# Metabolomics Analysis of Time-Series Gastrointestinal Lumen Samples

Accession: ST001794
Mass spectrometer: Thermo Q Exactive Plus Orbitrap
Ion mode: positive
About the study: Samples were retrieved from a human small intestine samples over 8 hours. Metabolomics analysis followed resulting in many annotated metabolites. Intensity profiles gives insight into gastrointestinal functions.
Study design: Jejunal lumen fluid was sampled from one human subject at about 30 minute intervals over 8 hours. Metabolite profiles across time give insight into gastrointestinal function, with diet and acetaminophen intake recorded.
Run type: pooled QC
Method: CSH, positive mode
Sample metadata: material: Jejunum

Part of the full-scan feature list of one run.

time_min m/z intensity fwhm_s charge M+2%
5.56 716.6215 1.3e5 3 - -
5.56 702.6058 1.2e5 2 - -
5.56 296.2597 6.3e5 42 - -
5.56 301.1956 2.0e5 40 - -
5.56 476.4200 1.7e5 2 - -
5.57 142.9968 2.7e5 25 - -
5.57 1511.1304 2.2e5 3 1 54
5.57 214.0679 1.6e5 4 - -
5.57 864.5082 1.6e5 6 - -
5.57 1278.9153 1.5e5 2 1 -
5.57 315.2113 1.4e5 24 - -
5.58 637.4828 3.3e5 5 1 -
5.58 350.2555 2.2e5 19 - -
5.58 150.0273 1.8e5 13 - -
5.59 190.1435 7.1e5 6 2 -
5.59 190.1490 4.6e5 6 2 -
5.59 190.3943 3.4e5 6 - -
5.59 1221.8348 2.2e5 3 - -
5.59 184.0742 2.2e5 4 - -
5.59 190.3997 1.9e5 6 - -
5.59 1264.9008 1.8e5 2 - -
5.59 298.2753 1.8e5 18 - -
5.59 760.2024 1.6e5 4 - -
5.59 1215.7554 1.4e5 5 - -
5.59 422.3283 1.4e5 3 - -
5.59 497.3983 1.4e5 3 - -
5.59 281.2682 1.3e5 11 - -
5.59 1199.7782 6.3e5 3 1 27
5.59 804.6259 3.0e5 4 1 -
5.60 214.0307 5.2e5 2 - -
5.60 1520.1658 1.6e5 2 - -
5.60 535.4353 1.4e5 3 - -
5.61 818.6417 3.5e5 4 1 -
5.61 772.0802 2.0e5 4 - -
5.61 225.1969 1.8e5 11 - -
5.61 196.1195 1.3e5 28 - -
5.61 867.5482 1.3e5 4 - -
5.62 783.0717 6.0e5 4 1 -
5.62 798.5449 3.7e5 5 1 12
5.62 760.5233 3.2e5 5 - -
5.62 1542.1492 2.4e5 2 1 -
5.62 840.5301 3.0e5 5 1 45
5.63 258.0986 1.9e5 50 - -
5.63 159.0272 1.6e5 24 - -
5.63 986.5334 1.3e5 2 - -
5.64 435.3234 5.9e5 25 - -
5.64 918.5455 3.6e5 4 1 -
5.64 766.6214 2.2e5 3 1 -
5.66 632.5277 8.3e5 5 1 6
5.66 561.4515 5.0e5 4 1 -
5.66 566.4831 4.9e5 3 1 -
5.66 832.5871 4.1e5 2 1 -
5.66 449.3392 2.6e5 19 1 -
5.66 556.4958 1.9e5 4 - -
5.66 746.5724 1.7e5 3 - -
5.66 561.5277 1.5e5 3 - -
5.66 198.1966 1.3e5 4 - -
5.66 637.4827 2.7e5 6 1 -
5.67 200.0746 2.8e5 151 - -
5.67 522.5995 1.7e5 5 1 -
5.67 214.0660 1.7e5 12 - -
5.69 608.5274 2.2e5 3 1 -
5.70 214.0365 5.1e5 5 - -
5.70 563.4696 2.4e5 3 1 -
5.71 187.0582 1.9e5 50 - -
5.71 576.4778 1.3e5 3 1 -
5.72 520.5107 5.3e5 4 1 -
5.72 625.6270 2.2e5 4 - -
5.72 336.2522 1.6e5 24 - -
5.72 639.6432 1.5e5 5 - -
5.73 214.0329 7.1e5 26 - -
5.73 237.0773 1.4e5 4 - -
5.73 198.1967 1.4e5 5 - -
5.75 533.4790 1.2e5 5 - -
5.76 213.2284 1.7e5 12 - -
5.76 214.9575 1.6e5 7 - -
5.76 494.4132 1.5e5 8 - -
5.76 130.1618 1.3e5 12 - -
5.77 748.5885 3.0e5 4 1 -
5.77 876.5738 3.0e5 5 1 -
5.77 812.6188 1.6e5 5 1 -
5.77 804.5503 1.3e5 7 - -
5.78 320.2574 3.3e5 25 - -
5.79 723.5994 3.4e5 5 - -
5.79 587.4671 5.3e5 5 1 -
5.79 582.5116 2.4e5 5 1 -
5.79 180.1026 1.4e5 10 - -
5.79 659.5247 1.2e5 3 - -
5.80 198.1965 1.3e5 3 - -
5.81 220.9351 2.2e5 23 - -
5.81 564.5375 2.2e5 5 1 -
5.82 722.5958 7.6e5 5 - -
5.82 586.5193 3.3e5 4 1 -
5.82 214.1460 7.1e5 14 - -
5.82 139.1235 6.8e5 34 1 -
5.82 225.2101 2.3e5 23 - -
5.82 218.9207 2.0e5 15 - -
5.82 466.8869 1.7e5 20 - -
5.82 214.1163 1.3e5 9 - -
5.82 745.6246 1.3e5 4 - -
